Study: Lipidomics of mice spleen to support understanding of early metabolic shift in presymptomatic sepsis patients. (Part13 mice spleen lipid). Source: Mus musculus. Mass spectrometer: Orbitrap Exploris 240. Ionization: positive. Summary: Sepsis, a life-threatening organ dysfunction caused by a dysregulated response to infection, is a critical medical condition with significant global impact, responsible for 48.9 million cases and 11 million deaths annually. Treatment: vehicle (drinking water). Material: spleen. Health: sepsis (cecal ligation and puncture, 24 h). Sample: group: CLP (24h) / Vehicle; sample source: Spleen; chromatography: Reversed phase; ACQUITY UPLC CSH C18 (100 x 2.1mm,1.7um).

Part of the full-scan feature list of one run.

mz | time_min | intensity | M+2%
945.199 | 13.77 | 2.6e6 | 88
693.565 | 13.77 | 2.3e6 | -
931.220 | 13.77 | 2.1e6 | 32
930.223 | 13.77 | 2.1e6 | -
929.223 | 13.77 | 2.1e6 | -
1446.160 | 13.77 | 1.7e6 | -
688.611 | 13.77 | 1.6e6 | -
665.461 | 13.77 | 5.5e5 | -
828.649 | 13.77 | 2.8e5 | -
1159.181 | 13.77 | 2.6e5 | -
680.481 | 13.78 | 2.6e6 | -
1132.274 | 13.78 | 2.4e6 | -
817.193 | 13.78 | 1.2e6 | 64
1023.219 | 13.78 | 8.1e5 | 96
1269.201 | 13.78 | 7.9e5 | -
601.517 | 13.78 | 7.3e5 | -
1244.173 | 13.78 | 6.3e5 | -
951.281 | 13.78 | 5.0e5 | -
579.534 | 13.78 | 4.8e5 | -
1044.222 | 13.78 | 4.7e5 | -
848.272 | 13.78 | 4.4e5 | -
848.514 | 13.78 | 3.0e5 | -
1462.214 | 13.78 | 3.0e5 | -
663.454 | 13.79 | 3.5e6 | -
746.326 | 13.79 | 4.4e5 | -
835.221 | 13.79 | 2.8e5 | -
1114.314 | 13.80 | 1.2e6 | -
685.436 | 13.80 | 1.2e6 | -
1088.285 | 13.80 | 5.5e5 | -
1346.239 | 13.80 | 5.4e5 | -
288.922 | 13.80 | 5.3e5 | -
1222.330 | 13.80 | 5.0e5 | 108
1042.225 | 13.80 | 4.8e5 | -
1087.282 | 13.80 | 4.8e5 | -
701.410 | 13.80 | 4.3e5 | -
1086.282 | 13.80 | 4.2e5 | -
496.421 | 13.80 | 2.9e5 | -
642.580 | 13.81 | 1.1e6 | -
1100.300 | 13.81 | 3.6e5 | -
868.679 | 13.82 | 2.7e6 | 19
620.598 | 13.82 | 2.2e6 | -
616.564 | 13.82 | 2.0e6 | -
576.571 | 13.82 | 1.6e6 | -
667.672 | 13.82 | 9.6e5 | -
602.588 | 13.82 | 7.0e5 | -
1197.138 | 13.82 | 5.6e5 | -
1206.322 | 13.82 | 5.5e5 | -
1109.399 | 13.82 | 3.6e5 | -
594.582 | 13.83 | 3.6e6 | -
1142.221 | 13.83 | 1.9e6 | 100
774.601 | 13.83 | 9.1e5 | -
1370.162 | 13.83 | 8.8e5 | -
696.240 | 13.83 | 7.3e5 | -
1426.226 | 13.83 | 6.0e5 | -
1083.184 | 13.83 | 4.2e5 | -
1431.231 | 13.83 | 3.6e5 | -
1204.239 | 13.85 | 3.0e6 | -
1218.256 | 13.85 | 2.4e6 | 110
848.638 | 13.85 | 2.0e6 | -
1257.106 | 13.85 | 1.5e6 | -
792.671 | 13.85 | 1.4e6 | -
1158.363 | 13.85 | 9.5e5 | -
1039.251 | 13.85 | 9.3e5 | -
1244.139 | 13.85 | 8.8e5 | 47
869.754 | 13.85 | 6.2e5 | -
883.772 | 13.85 | 5.3e5 | -
837.682 | 13.85 | 5.1e5 | -
894.634 | 13.85 | 5.0e5 | -
900.651 | 13.85 | 5.0e5 | -
1085.183 | 13.85 | 4.6e5 | -
1307.254 | 13.85 | 4.5e5 | -
951.199 | 13.85 | 4.1e5 | -
950.200 | 13.85 | 4.0e5 | -
1120.329 | 13.85 | 4.0e5 | -
526.431 | 13.85 | 3.7e5 | -
1217.238 | 13.85 | 3.4e5 | -
1201.141 | 13.85 | 3.1e5 | -
1248.290 | 13.85 | 3.0e5 | -
1097.216 | 13.85 | 2.7e5 | -
1277.204 | 13.85 | 2.7e5 | -
1160.361 | 13.86 | 1.0e6 | 41
1263.193 | 13.86 | 1.0e6 | -
1040.254 | 13.86 | 9.9e5 | 69
1202.225 | 13.86 | 7.1e5 | -
1262.193 | 13.86 | 5.8e5 | -
1043.225 | 13.86 | 5.1e5 | -
855.740 | 13.86 | 5.0e5 | -
800.616 | 13.86 | 4.9e5 | -
628.552 | 13.86 | 4.9e5 | -
1101.304 | 13.86 | 4.6e5 | -
1192.237 | 13.86 | 3.9e5 | -
1122.224 | 13.86 | 3.3e5 | -
685.205 | 13.86 | 2.8e5 | -
228.105 | 13.86 | 2.8e5 | -
1444.382 | 13.87 | 1.6e6 | -
789.684 | 13.87 | 1.3e6 | -
1271.263 | 13.87 | 8.4e5 | -
638.572 | 13.87 | 8.3e5 | -
643.528 | 13.87 | 4.9e5 | -
1322.328 | 13.87 | 4.9e5 | -
